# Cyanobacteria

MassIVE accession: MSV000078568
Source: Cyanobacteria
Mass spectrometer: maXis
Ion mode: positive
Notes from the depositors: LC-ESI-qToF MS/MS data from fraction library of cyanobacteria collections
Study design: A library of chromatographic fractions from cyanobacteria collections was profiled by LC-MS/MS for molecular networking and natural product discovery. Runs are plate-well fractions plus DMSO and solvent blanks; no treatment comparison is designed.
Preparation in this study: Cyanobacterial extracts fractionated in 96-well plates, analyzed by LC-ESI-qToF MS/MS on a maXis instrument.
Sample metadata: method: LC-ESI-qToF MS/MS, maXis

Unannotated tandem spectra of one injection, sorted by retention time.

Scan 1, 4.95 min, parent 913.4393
910.637 55
884.454 65
674.357 54
620.203 68
619.272 64
613.255 55
604.270 53
603.264 164
602.264 299
601.261 999
600.300 57
597.247 151
596.240 55
595.245 75
571.218 53
541.343 53
501.305 55
499.363 63
481.232 53
453.179 63
442.115 53
415.211 57
386.205 53
365.254 54
361.234 59
323.161 53
283.976 58
275.050 65

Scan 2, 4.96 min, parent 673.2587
652.447 116
622.654 133
614.261 116
613.263 282
595.245 621
535.221 164
520.264 159
515.320 999
496.689 121
375.028 156
365.228 216
363.179 118
359.152 159
358.149 294
357.149 161
347.092 113
343.257 123
332.289 249
331.281 287
314.206 123
287.157 133
282.979 194
259.085 123
240.236 113
219.178 116
182.998 179
168.013 128
151.010 148

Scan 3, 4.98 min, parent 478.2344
478.232 999
456.234 68
438.165 77
428.182 68
423.169 89
412.163 68
411.167 109
410.164 73
406.157 92
394.172 89
392.152 71
389.143 128
387.147 189
371.123 100
369.141 131
355.126 76
351.125 108
341.232 71
317.274 114
299.258 76
285.242 74
281.116 70
277.007 76
211.211 80
199.097 67
136.118 73
121.097 68
121.067 68

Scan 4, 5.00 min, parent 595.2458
595.244 999
499.599 84
485.674 71
417.159 67
357.023 93
347.128 62
331.213 96
313.205 135
304.980 61
300.991 168
295.197 260
282.978 142
272.046 63
264.971 162
246.956 206
244.866 60
229.041 61
206.959 92
196.941 69
185.010 135
182.996 131
147.983 85
144.983 67
128.987 63
126.974 69
124.986 60
110.978 60
46.993 87

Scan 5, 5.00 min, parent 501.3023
501.301 999
499.287 263
487.157 37
480.194 53
471.228 50
461.157 37
459.684 57
427.176 34
418.225 34
410.767 47
397.248 39
391.479 50
364.122 44
351.132 43
347.161 43
337.226 37
318.212 36
300.266 43
295.201 41
278.228 34
278.082 47
266.154 52
219.081 75
179.021 35
176.046 49
170.125 47
155.067 37
152.112 42

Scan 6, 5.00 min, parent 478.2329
478.232 999
476.330 77
450.236 50
446.166 43
445.217 42
430.147 43
428.165 79
427.419 46
423.192 43
421.969 45
413.283 48
410.168 55
406.164 75
405.160 84
390.148 51
389.142 56
388.146 47
387.153 84
371.135 96
369.141 79
352.132 99
351.133 138
285.239 93
261.992 47
244.063 48
229.074 52
205.083 50
103.859 50

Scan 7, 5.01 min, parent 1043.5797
1040.471 46
1011.312 43
754.332 40
745.205 40
724.733 48
679.394 57
668.212 49
657.356 43
601.257 48
599.262 43
582.051 40
579.278 66
561.255 59
560.318 40
528.274 47
489.288 109
488.289 281
487.370 45
487.288 999
478.225 44
476.252 43
469.213 47
449.176 51
391.093 41
353.287 40
329.145 51
245.071 52
150.053 45

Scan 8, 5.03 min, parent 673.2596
662.996 90
654.207 118
636.277 100
613.253 158
608.166 92
602.267 90
598.242 96
597.245 208
596.247 381
595.551 88
595.247 999
541.158 96
515.318 122
513.199 118
449.367 96
369.225 94
359.218 105
359.184 90
359.153 220
358.150 176
357.142 389
342.045 90
302.937 88
280.236 90
264.966 148
251.168 96
195.064 94
164.989 101

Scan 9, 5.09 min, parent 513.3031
513.304 999
510.308 19
491.187 13
490.550 11
484.189 12
482.684 10
482.198 13
449.106 17
447.157 29
433.224 10
427.169 12
405.197 11
401.289 18
387.151 11
371.132 10
365.354 11
361.141 13
358.162 12
296.842 10
218.961 10
213.986 11
206.119 12
201.040 10
140.143 11
131.086 11
107.084 10
95.087 11
93.074 10

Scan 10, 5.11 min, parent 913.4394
911.494 95
899.313 75
853.194 77
821.406 84
810.079 88
745.419 99
705.429 75
684.436 81
642.282 81
603.263 81
602.261 330
601.261 999
596.255 79
595.241 90
579.278 95
544.070 79
514.300 81
509.150 83
488.287 99
487.287 123
478.231 90
447.294 92
408.299 88
353.265 90
314.186 77
304.161 79
259.082 84
224.114 90

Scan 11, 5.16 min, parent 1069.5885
1066.552 53
1065.588 69
787.412 57
722.435 49
719.123 52
685.309 52
651.049 49
617.222 51
603.404 49
602.270 118
601.265 132
595.262 85
595.230 151
562.995 57
515.316 91
514.367 64
514.306 217
513.300 999
488.311 81
473.311 48
363.062 55
360.212 55
353.268 90
343.028 51
264.965 48
239.187 47
226.953 65
165.128 47

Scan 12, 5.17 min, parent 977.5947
852.212 64
839.831 59
839.445 57
683.363 58
528.136 57
515.318 103
514.308 168
513.301 999
488.289 337
487.289 562
478.234 67
470.273 65
468.131 58
419.181 57
407.229 62
396.740 57
383.179 62
373.130 68
349.177 65
329.263 69
312.732 62
305.289 71
280.128 61
226.954 59
219.215 62
217.035 72
131.055 64
127.117 93

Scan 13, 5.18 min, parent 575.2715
573.336 253
573.279 153
561.274 223
557.321 153
546.573 210
530.270 376
529.268 523
494.196 160
487.284 203
481.321 156
415.178 166
353.267 999
353.191 200
334.814 213
332.289 150
331.286 616
327.053 163
313.275 153
311.081 160
293.180 260
287.247 150
282.980 183
270.943 203
239.238 160
225.135 170
208.145 153
152.153 153
123.121 150

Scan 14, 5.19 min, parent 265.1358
265.138 999
263.200 41
263.163 41
260.791 48
256.132 86
245.101 35
233.031 51
226.005 56
225.147 38
224.014 41
223.095 34
209.079 43
194.996 45
191.025 45
179.143 42
177.816 37
176.934 36
175.026 45
174.023 35
166.967 47
156.037 83
152.986 49
147.032 39
139.114 36
131.003 185
116.982 34
105.015 40
97.032 40

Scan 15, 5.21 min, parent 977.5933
975.450 79
844.208 72
829.380 98
771.271 77
612.319 91
603.258 155
601.254 90
516.155 76
515.317 102
514.306 346
513.302 999
489.289 112
488.288 312
487.290 536
473.317 86
468.992 76
464.062 76
460.136 74
399.171 72
370.172 88
361.128 71
329.267 143
303.251 81
280.195 107
269.167 90
237.215 107
236.967 90
137.068 81

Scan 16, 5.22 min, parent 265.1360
265.136 999
263.163 44
263.127 247
255.105 50
249.237 67
245.157 71
235.041 83
224.050 54
219.050 51
217.043 50
203.022 48
192.025 41
185.164 51
182.044 51
173.103 46
156.037 55
152.994 43
138.027 51
137.094 51
134.975 58
131.002 150
121.103 48
112.992 53
109.067 42
105.072 42
100.995 62
98.975 51
58.060 53

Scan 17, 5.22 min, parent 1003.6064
997.320 67
978.320 77
939.947 69
886.706 65
865.221 69
644.219 69
638.896 85
602.271 69
601.258 111
579.287 139
551.263 77
517.182 74
516.309 65
515.314 65
514.301 375
513.301 999
512.617 69
508.485 80
501.295 69
488.295 67
444.914 77
421.192 72
325.124 74
315.088 74
313.275 82
277.219 72
239.233 65
229.031 65

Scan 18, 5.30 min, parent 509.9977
508.328 662
508.284 903
507.332 481
501.232 602
493.298 493
492.247 541
481.219 614
466.174 470
459.227 457
453.238 493
441.215 650
439.184 674
409.299 457
409.186 554
407.241 686
404.795 470
387.233 505
370.146 481
361.226 590
357.142 541
356.120 626
351.135 590
341.768 554
329.275 903
313.201 470
291.030 530
220.933 999
161.070 746

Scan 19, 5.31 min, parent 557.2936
548.231 86
540.001 78
539.300 93
522.308 74
520.491 96
518.762 72
488.298 104
487.285 139
439.754 95
332.282 169
331.281 671
320.170 71
314.279 234
313.274 999
289.058 74
286.755 72
275.257 140
259.078 69
252.968 78
240.241 110
239.235 179
173.074 71
154.952 69
153.050 72
139.138 71
110.104 75
110.035 84
109.100 78

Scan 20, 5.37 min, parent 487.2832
487.286 999
464.277 76
461.174 78
456.257 88
444.190 76
442.193 103
442.043 79
440.163 83
424.186 137
418.689 79
402.903 88
381.168 73
380.306 74
366.163 76
363.211 74
363.062 73
348.014 81
333.138 79
313.102 91
237.219 76
232.064 103
205.059 74
186.094 91
185.050 81
181.023 88
177.164 86
173.081 78
163.158 78

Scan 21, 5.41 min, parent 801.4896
801.491 999
798.536 35
789.303 34
701.202 29
646.332 30
618.060 30
603.278 30
596.270 36
564.135 30
556.270 34
539.299 38
508.377 32
488.287 49
487.290 147
486.867 29
464.245 50
463.103 29
458.221 31
413.254 32
409.183 36
341.202 31
338.273 56
334.145 32
319.234 32
309.241 28
270.256 36
179.002 29
161.138 37

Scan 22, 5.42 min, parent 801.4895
801.495 999
799.493 27
799.426 23
798.388 38
795.852 24
786.248 23
767.507 23
754.782 25
753.137 31
717.302 25
701.244 24
564.239 27
491.286 25
489.294 47
488.288 44
487.283 131
484.140 25
464.234 23
446.254 24
390.117 23
349.170 23
338.259 36
325.232 23
318.282 23
264.976 32
223.128 23
173.048 26
133.086 25

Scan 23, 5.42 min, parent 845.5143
845.520 999
843.456 68
842.418 70
841.513 68
811.524 84
808.009 153
758.345 80
731.704 84
693.016 75
675.387 84
665.258 66
665.202 66
645.301 66
617.140 71
605.759 66
598.367 68
597.345 73
596.363 68
501.304 131
464.253 68
443.187 66
426.181 75
357.161 85
337.226 78
337.171 73
311.052 73
211.046 89
199.133 84

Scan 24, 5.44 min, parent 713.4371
713.443 999
711.399 45
697.145 23
695.239 34
694.337 27
638.223 28
638.138 21
571.209 22
566.174 29
484.048 22
479.249 22
438.711 31
399.218 26
395.129 24
392.215 23
391.222 24
387.108 24
375.178 25
315.109 23
295.112 23
280.082 22
273.145 26
226.982 21
214.113 24
184.082 22
153.053 26
130.905 22
109.023 21

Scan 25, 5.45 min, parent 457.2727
457.275 999
454.362 76
454.300 82
445.737 93
443.170 82
435.657 101
433.161 84
432.213 95
429.206 84
425.233 78
424.220 148
421.189 80
415.137 74
406.214 80
402.181 90
387.151 74
386.021 82
385.185 88
363.222 78
342.151 93
325.163 82
294.104 72
285.172 84
281.152 80
276.878 78
211.990 86
110.893 86
104.985 111

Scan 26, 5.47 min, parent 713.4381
713.443 999
711.472 5
710.244 6
710.153 5
709.490 8
638.705 6
625.981 5
625.296 5
614.632 5
596.796 7
596.334 5
595.814 5
581.221 5
549.747 6
480.190 6
462.538 6
452.934 6
383.276 6
383.153 9
371.157 7
364.167 5
338.268 6
326.129 7
278.224 6
215.090 5
175.051 5
155.071 6
140.066 6

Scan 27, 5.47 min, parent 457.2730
457.275 999
455.758 95
440.297 82
440.208 169
431.192 78
424.216 78
419.218 76
410.238 74
400.714 84
395.137 87
387.191 100
383.254 95
375.279 87
375.213 76
374.231 82
372.163 89
362.195 76
342.906 78
326.126 106
273.182 74
262.039 89
252.990 80
229.245 80
226.086 74
217.196 97
208.097 99
175.969 80
130.025 76

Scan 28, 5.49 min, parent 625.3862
625.390 999
622.441 21
621.786 26
613.315 21
589.265 20
577.748 20
546.102 20
519.847 20
513.275 18
512.171 20
485.318 23
441.241 20
408.262 22
403.159 19
397.240 20
396.867 19
357.151 18
338.261 19
337.208 20
324.167 19
314.232 37
234.974 20
227.099 24
226.955 23
197.099 22
186.088 18
170.810 30
152.070 22

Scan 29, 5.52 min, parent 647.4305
647.434 999
644.356 94
559.393 96
536.310 118
535.308 157
515.365 105
469.169 90
409.287 115
309.189 197
299.185 88
298.179 88
279.177 83
277.217 198
265.163 121
259.209 113
234.189 130
233.189 235
221.139 145
219.121 163
209.114 85
179.121 104
178.119 83
177.115 336
162.077 90
151.095 90
147.077 91
133.084 155
124.863 85

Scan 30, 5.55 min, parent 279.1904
279.192 999
277.168 65
276.166 72
268.140 75
261.994 65
260.059 63
259.134 65
257.057 78
237.185 66
233.230 79
223.171 73
220.933 72
194.016 83
191.141 132
177.125 63
171.119 65
166.998 86
163.107 65
161.138 70
160.197 68
149.134 91
148.125 68
133.065 73
123.119 66
113.062 72
110.979 79
103.905 76
95.087 118

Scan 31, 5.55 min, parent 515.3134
515.319 999
513.303 200
513.184 46
513.144 28
512.239 28
498.297 26
493.197 28
487.135 25
474.182 27
471.336 41
443.463 28
442.228 30
419.186 25
417.501 27
406.161 25
405.155 28
404.207 25
383.159 29
354.271 28
322.260 31
305.226 28
299.135 28
259.065 25
227.197 25
177.107 38
170.789 27
157.035 26
119.092 36

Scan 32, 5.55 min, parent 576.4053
576.409 999
560.384 128
559.384 503
469.248 53
448.265 60
447.253 160
366.167 60
355.159 57
353.263 107
299.676 54
291.740 53
278.216 78
259.126 53
234.190 75
233.187 163
206.126 56
200.103 58
199.095 69
193.119 63
176.175 53
165.087 83
163.119 66
147.081 122
135.114 54
133.086 171
121.069 52
118.080 57
108.096 62

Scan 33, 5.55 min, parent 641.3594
641.364 999
639.407 43
639.350 45
639.143 51
630.450 50
625.229 46
615.288 44
602.306 45
597.328 48
594.576 49
569.090 52
564.419 53
563.256 56
556.213 41
532.210 54
497.147 62
484.293 51
435.532 40
423.204 38
369.189 44
313.183 92
305.206 42
284.039 41
281.893 44
253.142 37
205.076 42
158.998 41
107.085 43

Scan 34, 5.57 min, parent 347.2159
347.218 999
345.205 76
345.173 59
344.718 59
340.178 49
331.064 50
327.157 53
317.204 49
316.152 62
301.179 46
300.175 45
288.267 53
287.231 53
269.089 51
265.134 45
161.133 68
159.083 50
158.998 60
131.000 46
120.019 63

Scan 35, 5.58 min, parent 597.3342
597.338 999
595.464 41
595.391 51
595.239 65
587.638 39
583.415 39
581.331 39
558.252 40
542.279 43
527.648 43
527.186 40
511.100 43
475.128 40
472.200 55
358.301 40
339.272 64
338.261 51
300.996 41
296.200 38
272.087 52
248.092 53
230.086 49
193.122 39
185.047 41
183.074 47
168.950 43
167.005 38
156.101 49

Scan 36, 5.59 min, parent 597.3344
597.338 999
595.381 49
595.244 96
587.175 39
575.373 49
554.309 73
553.307 136
551.418 40
546.220 39
534.269 48
517.581 39
515.383 39
514.114 51
466.810 39
379.965 47
371.161 46
339.173 38
328.195 39
313.271 41
264.970 99
259.081 40
257.105 39
242.040 41
211.023 39
193.994 40
170.077 39
159.126 44
87.057 48

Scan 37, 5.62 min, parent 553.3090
553.311 999
551.347 32
545.541 33
533.257 30
528.997 36
527.506 32
509.272 31
491.678 37
454.188 35
395.698 34
379.263 33
377.715 34
331.285 39
319.227 31
317.228 40
313.271 73
298.980 30
297.176 43
295.891 37
239.238 50
234.078 29
231.058 33
171.080 33
169.144 31
164.107 33
149.054 35
109.063 31
89.113 33

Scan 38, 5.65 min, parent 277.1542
277.158 999
275.156 59
268.146 47
266.104 53
261.116 42
259.135 64
255.144 61
237.143 61
235.057 51
233.070 70
220.933 46
207.142 51
207.057 63
198.095 54
195.068 53
189.040 46
166.086 39
162.972 44
161.062 56
156.036 42
152.062 51
149.020 40
145.020 54
142.073 44
118.078 51
111.082 42
111.041 51
102.031 46

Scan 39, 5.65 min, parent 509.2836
509.286 999
506.280 30
478.125 31
470.662 34
451.142 31
450.839 35
445.166 30
444.134 34
440.234 29
435.327 30
428.127 31
423.118 34
372.164 52
371.156 30
366.743 45
365.145 58
362.195 39
311.271 35
299.176 43
293.200 29
290.081 29
281.139 35
277.159 31
255.147 79
233.065 29
189.045 30
177.169 29
109.100 39

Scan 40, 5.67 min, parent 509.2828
509.285 999
472.702 46
467.172 54
465.250 67
462.718 36
461.212 35
460.195 35
447.171 53
442.211 42
433.326 35
429.315 54
426.140 37
407.273 41
396.122 47
384.154 36
376.876 37
371.156 65
311.113 35
277.037 45
264.137 36
251.069 35
226.967 37
206.186 38
197.094 44
141.985 38
133.047 42
131.050 44
95.086 48

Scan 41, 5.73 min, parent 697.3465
694.468 70
655.363 70
555.186 79
553.256 81
547.225 68
493.339 66
485.367 66
481.372 78
472.248 86
469.273 78
403.243 75
399.062 94
396.055 68
386.212 97
374.170 71
373.164 76
372.167 269
371.162 999
370.705 88
362.235 144
361.321 70
361.232 592
339.147 73
287.214 73
242.132 70
154.054 75
151.082 75
129.053 65

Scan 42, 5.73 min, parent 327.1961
327.198 999
325.174 88
325.086 90
310.208 86
305.101 90
302.064 110
287.308 82
286.273 88
285.274 215
285.174 128
275.007 112
239.178 98
231.113 100
229.070 102
227.083 84
223.172 104
220.115 88
199.040 189
185.030 112
183.063 84
175.109 140
171.018 90
160.013 80
156.168 106
149.131 104
135.122 96
134.098 90
118.071 96

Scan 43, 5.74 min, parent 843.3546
843.360 999
840.264 93
812.317 89
740.325 83
739.329 87
683.135 85
653.264 137
569.237 122
557.217 97
549.662 122
501.130 93
497.293 85
485.165 134
479.209 97
475.224 97
471.184 134
453.181 178
405.256 135
386.153 93
385.150 93
372.170 81
371.159 159
367.133 128
309.123 128
283.057 87
213.078 97
195.064 83
154.088 97

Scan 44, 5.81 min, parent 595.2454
595.247 999
593.365 326
593.308 297
593.279 139
580.966 88
570.966 93
559.268 81
554.642 101
550.136 88
541.977 93
529.367 97
511.212 99
461.674 86
371.167 152
360.395 114
346.175 88
345.121 81
341.331 95
315.158 86
298.141 92
281.179 106
267.173 92
264.974 86
213.124 82
212.970 86
209.120 88
149.095 97
129.067 81

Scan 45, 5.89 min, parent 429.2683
429.272 999
427.301 125
410.230 75
385.146 65
377.379 66
372.201 79
359.244 73
357.041 63
349.229 76
324.321 65
316.188 126
315.180 261
304.091 81
291.172 76
290.174 119
271.159 66
266.150 75
251.107 65
235.128 63
229.176 62
210.105 82
209.121 65
165.094 69
162.094 69
147.078 62
143.092 66
133.090 66
73.892 72

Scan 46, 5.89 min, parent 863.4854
863.490 411
861.484 109
860.490 105
859.480 106
777.269 57
717.371 56
687.397 58
558.746 81
549.700 63
517.322 84
516.324 487
515.319 999
513.303 56
493.224 57
429.285 67
421.201 57
377.236 61
373.177 56
373.065 56
372.163 118
371.162 402
313.265 63
257.195 63
237.155 54
219.036 65
196.996 62
169.100 89
63.095 57

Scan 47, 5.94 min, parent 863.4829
863.488 596
861.559 70
861.497 102
859.464 93
827.529 66
763.367 69
658.194 84
564.135 70
518.323 87
517.307 160
516.318 358
515.318 999
448.991 69
444.353 64
409.289 67
381.227 64
374.254 81
373.160 92
372.162 86
371.231 67
371.160 391
369.155 73
286.270 64
286.166 69
244.090 69
239.231 73
185.010 64
169.103 69

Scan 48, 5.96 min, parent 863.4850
863.488 374
860.534 118
860.415 72
859.524 99
848.377 62
775.860 71
706.391 63
583.372 67
539.220 62
516.321 231
515.317 999
513.304 66
433.231 68
431.146 74
388.331 71
372.164 98
371.162 150
359.104 78
327.183 63
321.175 74
313.286 74
295.228 63
293.204 62
272.981 74
249.055 64
195.037 60
154.126 84
97.040 68

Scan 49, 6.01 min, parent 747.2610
747.263 999
619.139 102
612.261 149
611.247 228
596.256 135
583.252 237
582.666 109
570.266 102
569.266 147
568.262 465
567.259 952
563.228 135
540.277 171
539.253 164
535.237 184
525.253 130
524.239 203
518.274 105
517.235 135
507.243 126
435.246 100
421.111 107
401.172 98
368.230 115
331.115 98
313.282 100
291.944 117
213.124 96

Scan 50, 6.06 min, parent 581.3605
581.367 999
579.337 21
579.277 33
578.419 46
578.365 42
577.533 21
551.316 23
549.261 22
539.248 20
531.224 20
529.134 21
520.083 20
515.309 24
501.273 21
501.124 42
469.161 20
465.869 23
454.268 25
454.179 23
423.126 19
420.735 20
418.212 20
400.793 25
357.303 41
269.167 19
223.140 20
155.068 21
145.046 19

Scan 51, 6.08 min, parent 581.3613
581.366 999
579.351 41
579.299 83
578.420 33
578.344 37
555.748 31
543.006 32
530.696 39
521.176 37
516.377 31
515.320 101
515.188 32
514.100 31
506.727 35
493.798 35
428.180 32
371.161 82
330.846 33
281.115 39
269.206 42
237.225 32
225.162 39
216.144 31
169.090 33
166.068 33
152.067 32
141.056 33
129.056 33
